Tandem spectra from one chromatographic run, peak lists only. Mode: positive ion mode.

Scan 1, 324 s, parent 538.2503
strong (>30%): 538.2505
medium (5-30%): 129.1012 459.3409 502.2253 520.2411 521.2471 536.2435

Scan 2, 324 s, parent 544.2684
strong (>30%): 544.2671
weak (<5%): 201.1248 526.2593

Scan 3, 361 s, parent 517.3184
strong (>30%): 401.3412
medium (5-30%): 121.1015 135.1161 161.1317 175.1480 201.1645 203.1790 215.1812 239.2020 243.2095 257.2285 402.3447 403.3497
weak (<5%): 95.0850 107.0848 133.1001 147.1162 149.1334 163.1496 173.1345 189.1653 216.1818 217.1929 229.1932 291.2324 305.2484 319.2615 383.3312

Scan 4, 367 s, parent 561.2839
strong (>30%): 561.2838
medium (5-30%): 142.9395 522.2585 540.2641
weak (<5%): 504.2460 523.2471 541.2766 559.2687

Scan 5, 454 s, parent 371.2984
strong (>30%): 184.0736
medium (5-30%): 86.0962 125.0002 176.1427 185.0772 274.2498
weak (<5%): 95.0861 98.9840 145.0999 159.1163 173.1308 275.2553 284.2950

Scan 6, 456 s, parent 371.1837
strong (>30%): 184.0730 259.0590
medium (5-30%): 81.0716 86.0971 124.9987 274.2515 371.1836
weak (<5%): 91.0551 104.1060 109.1009 119.0849 145.1024 185.0754 260.0620

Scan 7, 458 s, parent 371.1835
strong (>30%): 184.0740
medium (5-30%): 86.0960 124.9998 259.0582 274.2535 371.1808
weak (<5%): 95.0858 105.0702 131.0874 145.1008 159.1183 166.0670 176.1467 185.0793 257.2267 275.2563

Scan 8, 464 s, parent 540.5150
strong (>30%): 184.0730
medium (5-30%): 104.1075 124.9976 258.1049 274.2520 275.2563 282.2776 459.3414 538.3873
weak (<5%): 86.0973 441.3338

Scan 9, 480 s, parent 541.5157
strong (>30%): 355.3213
medium (5-30%): 88.0405 155.0113 173.0212 184.0726 274.2546 356.3263 368.3179 441.3318 459.3467
weak (<5%): 106.0484 299.2945

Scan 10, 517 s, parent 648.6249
strong (>30%): 264.2685
medium (5-30%): 252.2677 265.2730 282.2805
weak (<5%): 184.8910 317.7081 612.6152 630.6114 631.6127

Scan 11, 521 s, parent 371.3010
strong (>30%): 184.0742
medium (5-30%): 86.0989 109.1015 125.0005 274.2527
weak (<5%): 119.0866

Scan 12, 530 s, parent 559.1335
strong (>30%): 559.1320
medium (5-30%): 184.0738
weak (<5%): 184.8888

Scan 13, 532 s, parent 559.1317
strong (>30%): 559.1313
weak (<5%): 184.8866

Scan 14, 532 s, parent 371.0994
strong (>30%): 184.0732
medium (5-30%): 86.0957 125.0007 159.1142 166.0649 184.8918 267.0035 274.2537 285.0106

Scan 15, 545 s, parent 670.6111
strong (>30%): 670.6121
medium (5-30%): 184.0748

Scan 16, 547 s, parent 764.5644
strong (>30%): 184.0736
medium (5-30%): 580.5069 703.4683 704.4921 762.5396 764.5714
weak (<5%): 86.0971 125.0002 146.9828 185.0773 579.4734 581.5100 627.5365 705.4987

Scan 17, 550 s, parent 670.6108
strong (>30%): 670.6108
medium (5-30%): 184.0739
weak (<5%): 369.3538

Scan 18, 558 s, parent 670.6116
strong (>30%): 670.6108
weak (<5%): 184.0732

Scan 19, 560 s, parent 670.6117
strong (>30%): 670.6111
weak (<5%): 184.0755 184.8898 652.5986

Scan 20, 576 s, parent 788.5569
strong (>30%): 184.0733
medium (5-30%): 146.9814 185.0767 605.4905 670.6097 729.4808 730.4840 788.5533
weak (<5%): 86.0962 168.0773 186.0773 196.0738 583.5085 606.4938 651.5316 671.6108 725.5621 727.4648 731.4816 786.5461

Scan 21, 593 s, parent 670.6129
strong (>30%): 670.6097
medium (5-30%): 264.2711
weak (<5%): 138.0541 158.9666 184.0754 186.0769 265.2721 282.2822

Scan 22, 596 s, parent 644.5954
strong (>30%): 264.2690
medium (5-30%): 252.2689 265.2730 282.2798 630.6166 644.5988
weak (<5%): 612.6160

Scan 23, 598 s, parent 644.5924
strong (>30%): 264.2687
medium (5-30%): 252.2685 265.2719 282.2791 630.6208 644.5963
weak (<5%): 612.6042

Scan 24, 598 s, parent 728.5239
strong (>30%): 146.9821 184.0729 542.4910
medium (5-30%): 86.0971 226.9529 523.4724 524.4789 543.4941 545.4545 591.4966 666.4796 667.4919 668.4968 669.4424 670.4436 670.6135 671.6140 725.5539 726.5578 728.5214
weak (<5%): 80.9472 137.0557 184.8881 310.3135 335.2559 441.2425 546.4581 561.2959

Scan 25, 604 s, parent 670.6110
strong (>30%): 670.6103
weak (<5%): 138.0540 158.9675 184.0730 237.1132 264.2673 282.2768

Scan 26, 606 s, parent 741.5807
strong (>30%): 184.0736 670.6128
medium (5-30%): 185.0762 671.6160 672.6213
weak (<5%): 361.2771 741.5714

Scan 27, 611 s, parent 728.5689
strong (>30%): 184.0739 670.6111 671.6119
medium (5-30%): 80.9489 83.0616 146.9807 164.9911 185.0756 310.3167 523.4706 542.4907 543.4954 544.4963 545.4545 546.4525 666.4836 667.4849 668.5109 669.4487 670.4477 672.6147 725.5535 726.5636
weak (<5%): 226.9548

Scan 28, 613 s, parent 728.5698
strong (>30%): 184.0736 670.6093 671.6154
medium (5-30%): 86.0964 146.9825 523.4686 542.4943 543.4922 545.4544 666.4897 667.4858 669.4525 672.6193 725.5570
weak (<5%): 158.9637 216.9218 310.3113 524.4754 546.4613 561.2896 668.4816 670.4474 673.6154 686.4317 726.5511

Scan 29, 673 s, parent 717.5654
strong (>30%): 717.5638
medium (5-30%): 167.0682 216.9229 226.9506 439.3441 461.3243 462.3305 551.5159 573.4884
weak (<5%): 90.9771 123.1151 158.9637 218.9191 291.1548 440.3382 552.5103

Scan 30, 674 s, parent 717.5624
strong (>30%): 717.5652
medium (5-30%): 167.0679 439.3431 461.3245 551.5109 573.4819
weak (<5%): 81.0723 168.0738 216.9203 226.9507 239.2361 433.2960 440.3472 462.3265 552.5091 574.4951 647.5611

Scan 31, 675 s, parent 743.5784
strong (>30%): 743.5789
medium (5-30%): 80.9473 158.9636 167.0656 184.0741 200.9546 216.9240 226.9525 461.3238 487.3444 599.4974 684.6228 685.6362
weak (<5%): 439.3411 462.3234 577.5216 672.6270 673.5723 673.6254 674.5734 688.6170

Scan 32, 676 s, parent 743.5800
strong (>30%): 743.5803
medium (5-30%): 184.0736 200.9539 216.9229 226.9519 439.3395 461.3285 487.3466 577.5254 599.4988 673.5803 674.5867 684.6335
weak (<5%): 132.9853 167.0670 488.3419 600.5004 672.6262 688.6283 741.5990

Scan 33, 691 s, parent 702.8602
strong (>30%): 226.9510
medium (5-30%): 90.9769 158.9631 184.0710 227.9529 294.9377 362.9246
weak (<5%): 216.9210 410.9948

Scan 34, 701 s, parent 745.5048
strong (>30%): 83.0605
medium (5-30%): 86.0946 123.0433 200.9499 216.9228 226.9522 227.9523 674.5655 684.6329 743.5686

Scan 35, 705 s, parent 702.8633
strong (>30%): 226.9516
medium (5-30%): 90.9778 158.9628 184.0740 335.1823 362.9261
weak (<5%): 227.9536 294.9354 430.9172 699.6242

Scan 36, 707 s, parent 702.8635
strong (>30%): 226.9517
medium (5-30%): 90.9776 158.9646 184.0739 227.9551 294.9410 335.1849 362.9288
weak (<5%): 200.9517 216.9272 430.9099 699.6328

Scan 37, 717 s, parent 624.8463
strong (>30%): 622.0302
medium (5-30%): 90.9761 158.9641 216.9224 226.9520 540.0090 623.0367
weak (<5%): 200.9554 218.9189 237.1089 352.8992 455.9917 475.9977 477.9967 558.0124

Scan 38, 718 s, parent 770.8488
strong (>30%): 226.9519 362.9275
medium (5-30%): 158.9646 184.0740 294.9370 430.9114
weak (<5%): 90.9774 431.9224

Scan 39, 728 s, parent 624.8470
strong (>30%): 226.9508 622.0303
medium (5-30%): 90.9758 158.9632 216.9219 218.9196 393.9743 477.9864 540.0054 623.0297
weak (<5%): 200.9510 237.1113 352.8987 455.9911

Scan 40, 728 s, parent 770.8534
strong (>30%): 226.9521
medium (5-30%): 90.9754 158.9640 184.0731 294.9416 362.9276 430.9113 498.8994
weak (<5%): 216.9233 405.2616 431.9133 767.5721

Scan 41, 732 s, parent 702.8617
strong (>30%): 226.9514
medium (5-30%): 90.9772 158.9636 184.0732 362.9264 430.9124
weak (<5%): 227.9539 294.9397 700.5251

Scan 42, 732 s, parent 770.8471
strong (>30%): 226.9516
medium (5-30%): 158.9637 184.0748 294.9371 362.9246 430.9128
weak (<5%): 90.9760 185.0783 216.9246 227.9534

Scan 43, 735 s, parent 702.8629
strong (>30%): 226.9515
medium (5-30%): 90.9768 158.9634 184.0734 227.9554 294.9394 362.9269 430.9142
weak (<5%): 216.9218 331.1860

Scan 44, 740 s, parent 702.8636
strong (>30%): 226.9520
medium (5-30%): 158.9643 184.0741 294.9396 362.9270 430.9139
weak (<5%): 90.9767 227.9554

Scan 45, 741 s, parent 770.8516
strong (>30%): 226.9521
medium (5-30%): 158.9643 184.0732 294.9388 362.9269 430.9146
weak (<5%): 90.9769 227.9548 363.9300 498.8991 566.8885

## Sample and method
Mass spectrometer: maXis
Method: polar C18, ESI positive, DDA, maXis HD
Run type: blank
Data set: Fishgut Samples from Kona June 2019
Tags: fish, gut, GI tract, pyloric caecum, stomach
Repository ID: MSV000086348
